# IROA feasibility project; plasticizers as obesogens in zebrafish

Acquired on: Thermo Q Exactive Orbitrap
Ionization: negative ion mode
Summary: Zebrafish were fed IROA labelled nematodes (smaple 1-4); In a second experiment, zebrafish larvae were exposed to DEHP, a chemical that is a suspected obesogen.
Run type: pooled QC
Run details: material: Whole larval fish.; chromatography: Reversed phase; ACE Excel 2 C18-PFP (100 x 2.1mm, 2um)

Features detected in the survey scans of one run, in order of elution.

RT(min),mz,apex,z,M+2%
6.90,95.025,6.2e4,-,-
6.90,110.024,5.2e4,-,-
6.90,92.025,1.1e5,-,-
6.90,146.046,2.9e4,-,-
6.90,253.058,1.9e4,-,-
6.90,136.015,1.6e4,-,-
6.91,88.965,4.7e4,-,-
6.91,130.051,1.6e4,-,-
6.91,180.041,5.3e4,-,-
6.93,92.007,6.8e4,-,-
6.94,89.075,4.4e4,-,-
6.96,192.042,1.6e4,-,-
6.96,150.031,4.8e4,-,-
6.98,92.025,1.1e5,-,-
6.99,98.036,2.1e4,-,-
7.00,88.902,1.8e4,-,-
7.01,137.047,2.1e4,-,-
7.01,221.068,1.7e4,-,-
7.02,88.981,3.0e4,-,-
7.02,84.028,2.5e4,-,-
7.02,101.035,1.9e4,-,-
7.03,92.007,6.7e4,-,-
7.03,88.966,3.6e4,-,-
7.04,145.050,1.4e5,-,-
7.04,89.075,3.5e4,-,-
7.05,88.899,2.8e4,-,-
7.05,131.046,2.6e4,-,-
7.05,149.035,1.5e4,-,-
7.06,95.025,6.4e4,-,-
7.07,199.007,2.9e4,-,-
7.08,495.063,1.8e4,-,-
7.08,129.056,1.5e4,-,-
7.11,141.056,1.7e4,-,-
7.11,185.045,1.5e4,-,-
7.12,89.074,3.0e4,-,-
7.12,88.899,2.4e4,-,-
7.14,89.010,3.6e4,-,-
7.14,88.901,1.6e4,-,-
7.16,201.077,1.5e4,-,-
7.16,238.878,1.8e4,-,-
7.17,102.949,1.8e4,-,-
7.17,495.064,1.5e4,-,-
7.17,95.025,5.9e4,-,-
7.17,151.051,2.0e4,-,-
7.18,115.051,2.2e4,-,-
7.18,181.992,1.6e4,3,-
7.19,89.076,1.9e4,-,-
7.20,378.919,2.3e4,-,-
7.22,152.978,5.4e4,-,-
7.22,146.036,2.0e4,-,-
7.22,112.051,1.6e4,-,-
7.23,226.928,2.4e4,-,-
7.23,112.040,2.2e4,-,-
7.23,88.966,3.1e4,-,-
7.26,237.063,1.7e4,-,-
7.27,379.003,6.7e4,1,-
7.27,191.020,4.3e4,-,-
7.27,446.990,3.1e4,-,-
7.27,317.031,2.6e4,-,-
7.27,256.962,2.2e4,-,-
7.27,407.025,9.3e4,1,-
7.27,92.007,6.7e4,-,-
7.27,385.019,5.7e4,1,-
7.27,353.006,4.6e4,-,-
7.27,613.085,2.4e4,-,-
7.27,218.988,1.9e4,-,-
7.27,339.039,1.9e4,-,-
7.27,355.005,1.7e4,-,-
7.28,88.899,1.7e4,-,-
7.29,89.075,2.1e4,-,-
7.29,372.902,1.9e4,-,-
7.31,92.007,6.1e4,-,-
7.31,189.984,2.7e4,-,-
7.31,316.947,2.1e4,-,-
7.31,188.331,1.5e4,-,-
7.33,91.030,2.5e4,-,-
7.34,87.005,3.4e4,-,-
7.34,170.961,2.0e4,-,-
7.34,427.000,1.9e4,-,-
7.34,514.978,1.5e4,-,-
7.35,173.009,1.4e5,1,-
7.35,407.025,1.4e5,1,6
7.35,160.842,8.4e4,-,-
7.35,162.839,7.3e4,-,-
7.35,613.085,7.1e4,1,13
7.35,353.007,7.1e4,1,46
7.35,339.039,6.5e4,-,-
7.35,191.020,5.8e4,-,-
7.35,446.991,5.1e4,1,-
7.35,179.057,3.9e4,-,-
7.35,303.033,2.3e4,-,-
7.35,453.007,2.1e4,-,-
7.35,374.990,2.0e4,-,-
7.35,415.007,1.9e4,-,-
7.35,164.836,1.9e4,-,-
7.35,635.069,1.7e4,-,-
7.35,629.055,1.6e4,-,-
7.35,348.968,1.6e4,-,-
7.35,168.836,1.5e4,-,-
7.35,385.019,1.2e5,1,-
7.35,92.007,7.1e4,-,-
7.35,170.833,2.7e4,-,-
7.35,251.022,2.0e4,-,-
7.35,317.031,1.8e4,-,-
7.35,133.041,1.7e4,-,-
7.35,225.063,1.5e4,-,-
7.36,92.025,9.8e4,-,-
7.36,99.019,9.6e4,-,-
7.36,127.897,1.6e4,-,-
7.36,95.025,5.9e4,-,-
7.37,136.863,1.3e5,-,-
7.37,123.902,8.4e4,-,-
7.37,125.900,5.1e4,-,-
7.37,114.936,4.3e4,-,-
7.37,89.075,2.4e4,-,-
7.37,182.921,2.5e4,-,-
7.37,116.934,2.0e4,-,-
7.38,180.923,3.5e4,-,-
7.38,223.798,1.5e4,-,-
7.39,138.860,1.7e4,-,-
7.39,227.041,5.3e4,-,-
7.39,217.013,2.2e4,-,-
7.40,202.992,2.4e4,-,-
7.40,89.010,2.5e4,-,-
7.40,162.031,1.9e4,-,-
7.41,176.960,3.7e4,-,-
7.42,446.906,1.5e4,-,-
7.42,92.007,6.7e4,-,-
7.42,224.963,1.6e4,-,-
7.43,82.029,3.0e4,-,-
7.43,120.020,1.9e4,-,-
7.45,104.954,5.0e4,-,-
7.46,130.966,1.5e4,-,-
7.47,158.979,9.4e4,-,-
7.47,160.976,1.7e4,-,-
7.49,95.025,6.4e4,-,-
7.49,161.046,2.3e4,-,-
7.49,138.067,2.0e4,-,-
7.49,128.959,2.0e4,-,-
7.49,90.009,1.9e4,-,-
7.51,88.966,2.1e4,-,-
7.52,190.928,1.4e5,-,-
7.52,232.915,2.8e4,-,-
7.52,180.900,1.6e4,-,-
7.53,304.914,6.9e4,-,-
7.53,175.959,8.9e4,-,-
7.54,164.957,7.2e4,-,-
7.54,372.902,2.3e4,-,-
7.55,378.919,2.9e4,-,-
7.55,130.984,1.6e4,-,-
7.55,258.915,1.7e4,-,-
7.56,102.956,1.4e5,-,-
7.56,316.946,2.6e4,-,-
7.57,146.939,1.1e5,-,-
7.57,238.931,1.8e4,-,-
7.57,310.930,5.9e4,-,-
7.57,112.989,5.3e4,-,-
7.58,114.990,3.1e4,-,-
7.59,178.948,6.2e4,-,-
7.59,166.924,5.4e4,-,-
7.59,176.952,2.0e4,-,-
7.60,92.025,8.1e4,-,-
7.61,231.932,2.0e4,-,-
7.61,226.966,1.5e4,-,-
7.62,248.960,8.4e4,-,-
7.62,129.976,4.4e4,-,-
7.62,171.002,1.6e4,-,-
7.62,197.963,3.3e4,-,-
7.62,342.076,7.8e4,-,-
7.62,119.947,3.8e4,-,-
7.62,146.966,2.1e4,-,-
7.63,291.078,3.8e4,-,-
7.63,123.056,2.7e4,-,-
7.63,262.127,2.6e4,-,-
7.63,334.047,2.0e4,-,-
7.63,112.999,9.0e4,-,-
7.63,273.083,4.0e4,-,-
7.63,503.178,3.0e4,-,-
7.63,302.089,2.7e4,-,-
7.63,261.041,2.6e4,-,-
7.63,75.029,2.5e4,-,-
7.63,151.063,2.0e4,-,-
7.63,160.025,1.7e4,-,-
7.63,148.954,1.6e4,-,-
7.63,167.057,1.6e4,-,-
7.64,116.035,1.1e5,-,-
7.64,124.051,7.7e4,-,-
7.64,126.031,7.0e4,-,-
7.64,107.036,6.8e4,-,-
7.64,95.025,6.6e4,-,-
7.64,110.036,6.5e4,-,-
7.64,497.160,4.5e4,1,-
7.64,318.079,4.1e4,-,-
7.64,504.179,3.8e4,-,-
7.64,326.060,3.5e4,-,-
7.64,193.073,3.2e4,-,-
7.64,91.030,3.0e4,-,-
7.64,184.072,3.0e4,-,-
7.64,162.112,2.9e4,-,-
7.64,690.271,2.8e4,-,-
